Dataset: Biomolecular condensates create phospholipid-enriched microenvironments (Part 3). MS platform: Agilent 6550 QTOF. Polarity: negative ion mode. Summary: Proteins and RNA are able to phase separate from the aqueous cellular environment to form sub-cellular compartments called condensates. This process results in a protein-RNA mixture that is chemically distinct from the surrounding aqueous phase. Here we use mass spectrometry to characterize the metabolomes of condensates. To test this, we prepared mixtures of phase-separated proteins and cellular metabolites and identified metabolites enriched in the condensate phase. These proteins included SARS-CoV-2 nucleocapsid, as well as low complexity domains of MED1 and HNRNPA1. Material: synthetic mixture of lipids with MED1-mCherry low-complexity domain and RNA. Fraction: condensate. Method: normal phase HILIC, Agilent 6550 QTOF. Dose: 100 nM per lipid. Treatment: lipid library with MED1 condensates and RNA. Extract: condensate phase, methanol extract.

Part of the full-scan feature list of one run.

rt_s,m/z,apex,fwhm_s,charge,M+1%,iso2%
1039,342.000,2.9e5,21,1,13,-
1040,319.115,1.5e5,31,1,13,-
1042,171.067,2.1e5,36,1,10,-
1047,208.935,4.9e4,15,-,-,-
1049,483.136,7.9e4,17,1,28,17
1051,117.019,2.0e5,20,1,5,-
1052,61.988,5.9e4,21,-,-,-
1085,143.022,4.5e4,92,-,-,-
1086,239.129,5.7e4,124,-,-,-
1087,223.020,4.1e5,74,1,7,-
1087,142.021,2.2e5,94,-,-,-
1090,141.017,5.2e6,93,-,-,-
1090,305.023,2.8e5,61,1,10,-
1090,387.026,1.1e5,55,-,-,-
1093,335.047,1.3e5,189,1,13,-
1097,113.022,4.1e4,109,-,-,-
1100,357.029,7.3e4,117,1,14,-
1100,176.984,4.2e4,113,-,-,-
1134,61.988,6.3e4,31,-,-,-
1135,103.004,4.7e4,24,-,-,-
1136,174.955,5.2e4,139,-,-,-
1137,117.019,2.4e5,26,1,6,-
1137,169.018,8.8e4,504,-,-,-
1137,173.958,4.9e4,142,-,-,-
1138,94.981,2.4e5,171,-,-,-
1138,200.989,8.0e4,142,-,-,-
1138,123.012,4.5e4,156,-,-,-
1139,186.974,3.6e5,134,-,-,-
1139,483.136,9.8e4,24,1,29,14
1139,232.979,5.0e4,123,1,15,-
1139,187.974,4.0e4,132,-,-,-
1140,155.002,3.3e5,641,-,-,-
1140,154.949,8.9e4,158,-,-,-
1140,208.935,5.7e4,21,-,-,-
1141,172.958,4.7e5,150,-,-,-
1143,76.970,4.8e4,157,-,-,-
1144,108.996,2.0e5,155,-,-,-
1144,185.082,8.2e4,53,1,11,-
1146,171.067,2.7e5,43,1,9,-
1151,315.042,3.2e5,329,1,12,-
1151,319.115,2.1e5,66,1,14,-
1151,405.159,4.6e4,41,-,-,-
1153,313.065,2.5e5,196,-,-,-
1155,327.081,6.3e4,188,-,-,-
1165,145.039,2.5e5,161,-,-,-
1170,291.153,1.1e6,18,-,-,-
1174,123.044,4.8e4,137,-,-,-
1181,262.069,5.0e4,159,-,-,-
1213,291.086,1.9e7,209,1,14,-
1213,292.155,1.5e5,68,-,-,-
1221,293.089,4.5e5,199,-,-,-
1225,294.091,4.4e4,197,-,-,-
1253,247.094,6.6e4,202,-,-,-
1308,342.000,8.3e4,197,-,-,-
1315,344.998,1.7e5,194,-,-,-
1319,291.154,9.0e5,35,-,-,-
1324,343.996,1.3e6,186,-,-,-
1371,272.937,1.4e5,219,-,-,-
1371,441.873,4.3e4,133,-,-,-
1373,292.892,1.0e5,232,-,-,-
1373,364.930,8.3e4,194,-,-,-
1373,485.880,7.8e4,113,-,-,-
1373,486.878,4.9e4,116,-,-,-
1373,544.847,4.3e4,114,-,-,-
1375,440.873,1.2e5,157,-,-,-
1375,381.906,9.9e4,146,-,-,-
1375,292.946,4.0e4,224,-,-,-
1376,350.915,3.6e5,187,-,-,-
1376,258.922,2.0e5,215,-,-,-
1377,336.899,3.3e5,207,1,23,17
1377,232.925,2.2e5,239,-,-,-
1377,483.883,1.4e5,118,-,-,-
1377,349.918,9.0e4,183,-,-,-
1377,382.904,6.5e4,144,-,-,-
1377,352.912,6.2e4,183,-,-,-
1377,276.932,4.9e4,201,-,-,-
1378,380.906,3.6e5,152,-,-,-
1378,587.856,6.6e4,107,-,-,-
1378,498.895,4.9e4,101,1,43,-
1379,484.880,2.1e5,121,-,-,-
1379,379.909,1.7e5,151,-,-,-
1379,335.902,8.2e4,205,-,-,-
1379,588.854,7.9e4,109,-,-,-
1379,439.876,5.8e4,142,-,-,-
1379,454.888,3.9e4,120,-,-,-
1380,351.914,9.0e4,181,-,-,-
1381,394.921,1.5e5,125,1,28,18
1381,310.902,7.0e4,252,-,-,-
1381,259.921,4.3e4,209,-,-,-
1382,246.940,1.0e5,245,-,-,-
1382,257.925,5.1e4,230,-,-,-
1383,393.925,7.2e4,115,-,-,-
1384,316.944,4.7e4,151,-,-,-
1384,260.919,4.2e4,216,-,-,-
1387,340.000,5.2e4,154,-,-,-
1390,302.929,6.4e4,157,-,-,-
1399,487.050,6.7e4,233,-,-,-
1410,505.061,4.3e4,228,-,-,-
1410,273.073,1.4e5,335,-,-,-
1426,305.100,1.6e7,207,1,13,2
1426,290.100,2.3e5,182,-,-,-
1428,138.988,6.5e4,457,-,-,-
1430,611.205,8.4e4,96,1,27,-
1443,194.906,4.5e4,158,-,-,-
1477,292.088,1.2e6,96,-,-,-
1481,291.085,1.1e7,101,-,-,-
1482,293.089,2.2e5,99,-,-,-
1509,153.004,6.6e4,175,-,-,-
1533,313.065,4.4e4,80,-,-,-
1540,141.017,4.5e5,59,1,5,-
1552,262.038,1.5e5,18,-,-,-
1552,261.042,9.5e4,18,-,-,-
1553,263.035,1.1e5,18,-,-,-
1559,251.093,4.5e4,18,1,15,-
1561,156.991,9.6e5,5,1,5,8
1561,366.995,5.7e4,6,1,11,17
1562,329.039,1.7e5,9,1,12,9
1562,343.054,1.1e5,8,-,-,-
1563,237.059,4.7e4,4,-,-,-
